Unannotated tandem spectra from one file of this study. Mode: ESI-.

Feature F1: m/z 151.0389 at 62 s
107.049 ... 100
78.985 ... 24
106.992 ... 7
63.961 ... 4
122.951 ... 3
94.979 ... 3
151.038 ... 2
63.002 ... 2

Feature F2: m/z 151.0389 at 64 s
107.049 ... 100
78.985 ... 16
151.039 ... 5
106.992 ... 5
63.961 ... 2
122.951 ... 2

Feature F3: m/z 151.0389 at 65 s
107.049 ... 100
78.985 ... 14
63.961 ... 11
63.002 ... 2
106.041 ... 2

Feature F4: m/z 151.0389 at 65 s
107.049 ... 100
78.985 ... 19
63.961 ... 6
106.992 ... 5
122.950 ... 2

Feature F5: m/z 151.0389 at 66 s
107.049 ... 100
78.985 ... 19
63.961 ... 16
63.002 ... 5
106.041 ... 2
77.964 ... 2

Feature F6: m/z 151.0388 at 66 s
107.049 ... 100
78.985 ... 31
106.992 ... 13
151.039 ... 7
122.950 ... 5
63.961 ... 4
94.979 ... 3

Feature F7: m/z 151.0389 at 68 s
107.049 ... 100
78.985 ... 61
106.992 ... 14
94.979 ... 8
63.961 ... 8
151.039 ... 7
122.951 ... 6
63.002 ... 3

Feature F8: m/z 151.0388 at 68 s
107.049 ... 100
78.985 ... 57
106.992 ... 14
63.961 ... 9
122.951 ... 7
94.979 ... 5
63.002 ... 4

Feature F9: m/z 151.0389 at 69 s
107.049 ... 100
78.985 ... 93
106.992 ... 23
94.979 ... 13
63.961 ... 11
122.950 ... 11
151.039 ... 9
63.002 ... 5

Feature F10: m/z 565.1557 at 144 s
313.071 ... 100
193.012 ... 86
220.749 ... 39
407.368 ... 28
77.909 ... 26
138.947 ... 24
206.829 ... 24
191.881 ... 24

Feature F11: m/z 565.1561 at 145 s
313.071 ... 100
220.746 ... 16
465.478 ... 13
67.949 ... 12
73.052 ... 11

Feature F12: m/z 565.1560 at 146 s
313.072 ... 100
220.755 ... 27
131.161 ... 21
343.082 ... 21
172.840 ... 19

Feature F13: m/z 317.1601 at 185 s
153.091 ... 100
112.984 ... 26
136.909 ... 5
220.749 ... 4
138.093 ... 3
238.955 ... 3
115.972 ... 2
195.873 ... 2

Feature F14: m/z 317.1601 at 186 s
153.091 ... 100
112.984 ... 21
136.909 ... 4
220.754 ... 3
155.996 ... 2

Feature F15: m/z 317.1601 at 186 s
153.091 ... 100
92.918 ... 46
220.753 ... 36
96.959 ... 23

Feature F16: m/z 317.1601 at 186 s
153.091 ... 100
112.984 ... 36
220.748 ... 7
92.918 ... 6
136.909 ... 6

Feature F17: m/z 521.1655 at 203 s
134.037 ... 100
220.771 ... 33
506.946 ... 21
85.094 ... 19
126.017 ... 19
196.777 ... 18
131.006 ... 17

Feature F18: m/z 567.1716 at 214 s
193.049 ... 100
147.044 ... 35
220.772 ... 28
446.452 ... 21
536.435 ... 20
73.930 ... 17

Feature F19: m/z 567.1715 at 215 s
193.050 ... 100
134.036 ... 70
108.113 ... 57
55.905 ... 56
76.030 ... 55
147.044 ... 55

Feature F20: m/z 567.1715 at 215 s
363.225 ... 100
320.561 ... 99
216.925 ... 96
52.226 ... 94
326.967 ... 90
112.636 ... 84
54.116 ... 82
59.348 ... 78
116.597 ... 76

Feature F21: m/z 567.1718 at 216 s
193.050 ... 100
455.466 ... 98
85.985 ... 77

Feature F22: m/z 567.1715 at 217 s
220.789 ... 100
123.832 ... 83
105.854 ... 73
541.366 ... 71
69.040 ... 69

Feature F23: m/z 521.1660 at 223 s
134.036 ... 100
220.785 ... 21
59.013 ... 18
314.036 ... 18
178.027 ... 18
327.262 ... 17
465.871 ... 16

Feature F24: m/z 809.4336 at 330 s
61.987 ... 100
59.012 ... 2

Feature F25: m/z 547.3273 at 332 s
220.802 ... 100
351.783 ... 86
71.801 ... 77
179.256 ... 72
163.384 ... 70
113.206 ... 69
94.591 ... 69
59.086 ... 68
63.421 ... 57

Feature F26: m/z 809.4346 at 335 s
61.987 ... 100
101.023 ... 26
639.008 ... 22
525.639 ... 18
327.909 ... 17
268.232 ... 16

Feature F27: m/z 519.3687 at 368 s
220.819 ... 100
132.797 ... 92
74.485 ... 90
74.738 ... 86
153.917 ... 84
72.096 ... 76
85.735 ... 75
